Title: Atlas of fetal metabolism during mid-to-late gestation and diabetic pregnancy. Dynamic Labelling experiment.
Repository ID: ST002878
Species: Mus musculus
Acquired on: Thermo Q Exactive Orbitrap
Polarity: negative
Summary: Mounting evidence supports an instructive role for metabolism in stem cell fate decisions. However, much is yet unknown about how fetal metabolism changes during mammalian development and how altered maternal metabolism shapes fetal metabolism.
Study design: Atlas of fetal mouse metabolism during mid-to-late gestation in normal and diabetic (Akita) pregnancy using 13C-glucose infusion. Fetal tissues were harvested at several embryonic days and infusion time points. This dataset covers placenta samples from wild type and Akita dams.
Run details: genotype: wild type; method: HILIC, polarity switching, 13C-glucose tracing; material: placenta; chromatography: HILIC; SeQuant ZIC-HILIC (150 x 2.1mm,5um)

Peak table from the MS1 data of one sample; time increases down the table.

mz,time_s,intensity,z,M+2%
278.1138,187,7.7e4,-,-
128.0161,187,7.2e4,-,-
184.0603,187,5.6e4,-,-
158.0267,187,5.2e4,-,-
267.1456,187,4.0e4,-,-
156.0111,187,3.1e4,-,-
210.0432,187,2.9e4,-,-
438.1539,187,2.8e4,-,-
397.1716,187,2.7e4,-,-
284.0881,187,2.5e4,-,-
124.0389,187,1.6e4,-,-
82.0284,187,1.4e4,-,-
281.9017,187,1.3e4,-,-
214.0705,187,1.2e4,-,-
209.9331,187,1.1e4,-,-
190.0498,187,1.1e4,-,-
255.0878,191,4.1e4,-,-
243.1341,191,3.0e4,-,-
272.1244,191,1.8e4,-,-
282.0977,191,1.5e4,-,-
229.1435,191,1.5e4,-,-
301.9307,191,1.3e4,-,-
168.0651,191,1.3e4,-,-
295.1291,191,1.2e4,-,-
138.9861,191,1.1e4,-,-
99.0186,191,1.0e4,-,-
208.9335,194,9.7e4,-,-
276.9308,194,7.8e4,-,-
136.9900,194,7.0e4,-,-
201.0869,194,4.2e4,-,-
248.1132,194,2.5e4,-,-
238.0863,194,2.0e4,-,-
304.0963,194,1.8e4,-,-
100.0390,194,1.6e4,-,-
114.0546,194,1.3e4,-,-
258.1451,197,9.9e4,-,-
149.0455,197,6.5e4,-,-
252.0869,197,4.8e4,-,-
210.9305,197,4.4e4,-,-
158.0444,197,3.2e4,-,-
380.9043,197,3.1e4,-,-
132.9220,197,2.7e4,-,-
310.1149,197,2.1e4,-,-
186.0395,197,1.7e4,-,-
134.8932,197,1.6e4,-,-
297.1522,197,1.6e4,-,-
449.1074,197,1.5e4,-,-
298.1322,197,1.4e4,-,-
233.9231,197,1.4e4,-,-
220.0276,197,1.3e4,-,-
299.9124,197,1.3e4,-,-
455.3520,197,1.1e4,-,-
261.0431,200,2.2e5,1,-
423.0889,200,8.6e4,-,-
233.9833,200,4.6e4,-,-
225.0870,200,2.3e4,-,-
222.0759,200,2.0e4,-,-
242.9602,200,1.8e4,-,-
379.9077,200,1.4e4,-,-
330.9178,200,1.4e4,-,-
160.0601,203,1.1e5,-,-
154.9972,203,7.5e4,-,-
325.1065,203,4.9e4,-,-
151.0111,203,4.2e4,-,-
179.0337,203,3.7e4,-,-
223.0748,203,3.6e4,-,-
292.1295,203,3.6e4,-,-
286.9112,203,3.6e4,-,-
107.0488,203,3.5e4,-,-
312.9075,203,2.1e4,-,-
316.8787,203,2.0e4,-,-
226.0086,203,1.7e4,-,-
227.0560,203,1.6e4,-,-
328.1674,203,1.3e4,-,-
208.9847,203,1.3e4,-,-
342.1333,203,1.0e4,-,-
120.0441,203,9.9e3,-,-
246.0563,206,1.4e5,1,37
136.0060,206,4.0e4,-,-
163.0169,206,3.4e4,-,-
215.1025,206,2.8e4,-,-
221.0920,206,2.8e4,-,-
237.0539,206,1.8e4,-,-
314.1347,206,1.5e4,-,-
288.9083,206,1.5e4,-,-
144.0441,206,1.1e4,-,-
163.9863,206,1.0e4,-,-
314.9043,206,1.0e4,-,-
87.0074,210,2.3e5,-,-
208.0274,210,1.2e5,-,-
200.0012,210,8.5e4,-,-
215.0662,210,7.4e4,-,-
302.0653,210,6.7e4,-,-
400.0529,210,6.2e4,1,-
143.0448,210,6.1e4,-,-
146.0809,210,5.9e4,-,-
224.0119,210,4.4e4,-,-
214.0345,210,4.1e4,-,-
195.0321,210,3.9e4,-,-
246.9916,210,2.7e4,-,-
170.0445,210,2.7e4,-,-
461.1585,210,2.3e4,-,-
257.0770,210,2.2e4,-,-
304.0623,210,2.2e4,-,-
288.0707,210,2.2e4,-,-
448.0390,210,2.1e4,-,-
254.0793,210,2.0e4,-,-
266.0886,210,2.0e4,-,-
207.0862,210,1.9e4,-,-
392.0674,210,1.9e4,-,-
276.0610,210,1.6e4,-,-
309.1116,210,1.5e4,-,-
132.0111,213,1.9e5,-,-
322.0761,213,8.8e4,-,-
185.0113,213,7.2e4,-,-
240.0843,213,5.6e4,-,-
111.0550,213,4.4e4,-,-
211.0148,213,4.2e4,-,-
171.0762,213,3.7e4,-,-
362.9980,213,3.5e4,-,-
400.1203,213,2.8e4,-,-
429.1897,213,2.7e4,-,-
321.0799,213,2.5e4,-,-
125.8986,213,2.1e4,-,-
437.0855,213,1.4e4,-,-
439.8745,213,1.3e4,-,-
188.0551,216,4.5e4,-,-
119.0488,216,4.2e4,-,-
302.9271,216,2.4e4,-,-
440.8710,216,2.4e4,-,-
275.9344,216,2.0e4,-,-
164.9824,216,1.8e4,-,-
219.0866,216,1.7e4,-,-
256.0931,216,1.6e4,-,-
121.0645,216,1.4e4,-,-
407.1458,216,1.2e4,-,-
374.2435,216,1.2e4,-,-
94.9761,216,1.1e4,-,-
180.0323,219,9.7e4,-,-
180.0402,219,8.0e4,-,-
144.0288,219,4.7e4,-,-
165.0544,219,3.2e4,-,-
194.0481,219,2.9e4,-,-
224.0552,219,2.4e4,-,-
100.0026,219,2.0e4,-,-
200.9500,219,1.2e4,-,-
155.0334,219,1.2e4,-,-
161.0078,223,1.5e5,-,-
88.0390,223,1.1e5,-,-
379.0141,223,7.4e4,-,-
71.0124,223,5.9e4,-,-
202.0709,223,5.0e4,-,-
273.0759,223,4.7e4,-,-
197.9567,223,4.3e4,-,-
166.0471,223,2.8e4,-,-
328.1060,223,2.1e4,-,-
210.9851,223,1.8e4,-,-
216.9638,223,1.1e4,-,-
201.1121,223,1.1e4,-,-
198.9531,226,1.7e5,-,-
356.0281,226,1.1e5,-,-
235.0749,226,2.4e4,-,-
166.0061,226,1.8e4,-,-
175.0601,226,1.7e4,-,-
72.9917,226,1.6e4,-,-
306.0621,226,1.1e4,-,-
78.9655,226,1.1e4,-,-
380.1851,226,1.0e4,-,-
377.1044,229,6.8e4,-,-
144.0652,229,4.8e4,-,-
106.9794,229,3.7e4,-,-
144.1015,229,2.2e4,-,-
243.0799,229,1.9e4,-,-
284.1166,229,1.8e4,-,-
96.9834,229,1.5e4,-,-
169.0604,229,1.3e4,-,-
281.1135,229,1.2e4,-,-
128.0703,229,1.2e4,-,-
146.0444,232,1.6e5,-,-
187.9985,232,1.5e5,-,-
166.0096,232,9.1e4,-,-
167.0161,232,5.9e4,-,-
355.0603,232,3.2e4,-,-
93.9711,232,1.8e4,-,-
187.0711,232,1.8e4,-,-
192.1017,232,1.1e4,-,-
84.9498,235,1.4e5,-,-
164.0566,235,6.5e4,-,-
251.0776,235,5.7e4,-,-
258.0611,235,4.2e4,-,-
125.8989,235,2.1e4,-,-
176.0008,235,1.9e4,-,-
133.0491,235,1.8e4,-,-
163.0387,239,7.8e4,-,-
135.0437,239,7.7e4,-,-
410.0860,239,7.5e4,1,-
216.0866,239,5.4e4,-,-
210.0430,239,4.6e4,-,-
185.0555,239,4.6e4,-,-
231.0434,239,4.5e4,-,-
